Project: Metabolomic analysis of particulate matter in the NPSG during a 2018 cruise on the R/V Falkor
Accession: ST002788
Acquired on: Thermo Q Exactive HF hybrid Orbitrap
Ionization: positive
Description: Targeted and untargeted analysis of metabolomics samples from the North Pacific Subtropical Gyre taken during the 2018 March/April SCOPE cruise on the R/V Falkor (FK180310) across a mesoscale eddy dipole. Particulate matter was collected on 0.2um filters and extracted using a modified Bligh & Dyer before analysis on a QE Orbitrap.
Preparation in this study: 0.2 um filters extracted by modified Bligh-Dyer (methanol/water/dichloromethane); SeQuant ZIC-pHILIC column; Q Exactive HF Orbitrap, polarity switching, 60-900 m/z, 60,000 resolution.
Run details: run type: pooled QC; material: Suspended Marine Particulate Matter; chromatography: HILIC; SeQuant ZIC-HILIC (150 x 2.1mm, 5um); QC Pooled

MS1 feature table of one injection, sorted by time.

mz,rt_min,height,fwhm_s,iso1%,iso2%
237.149,20.66,2.6e4,10,-,-
237.954,20.68,5.5e4,80,-,-
104.908,20.71,5.2e4,263,-,-
236.953,20.73,1.4e5,76,-,-
132.066,20.74,2.6e4,19,-,-
142.048,20.79,3.9e4,52,-,-
143.040,20.79,2.9e4,59,-,-
180.960,20.80,2.7e4,54,-,-
102.128,20.83,3.1e4,241,-,-
179.964,20.83,2.9e4,51,-,-
130.967,20.90,7.8e4,385,-,-
84.045,20.90,3.0e4,59,-,-
150.121,20.90,2.7e4,106,-,-
376.878,20.90,2.6e4,26,-,-
228.934,20.90,2.6e4,30,-,-
95.050,20.91,5.5e4,9,-,-
302.925,20.93,1.1e5,65,-,-
330.902,20.93,2.6e4,11,-,-
98.991,21.00,6.3e4,34,-,-
159.008,21.00,2.9e4,82,-,-
182.024,21.02,1.1e5,291,-,-
223.987,21.02,1.0e5,106,27,-
112.062,21.02,4.6e4,8,-,-
220.953,21.02,2.7e4,31,-,-
219.956,21.02,2.7e4,16,-,-
279.159,21.02,2.7e4,19,-,-
143.011,21.03,6.1e4,427,-,-
165.064,21.03,5.7e4,18,-,-
222.024,21.05,2.8e4,48,-,-
184.057,21.05,2.7e4,74,-,-
147.102,21.05,2.7e4,33,-,-
310.907,21.05,2.7e4,32,-,-
304.922,21.06,4.4e4,63,-,-
85.051,21.06,2.9e4,104,-,-
122.547,21.08,6.5e4,33,-,-
99.041,21.08,3.7e4,421,-,-
305.957,21.08,2.6e4,18,-,-
90.056,21.13,2.6e4,94,-,-
232.119,21.22,2.8e4,16,-,-
289.958,21.25,4.1e4,71,-,-
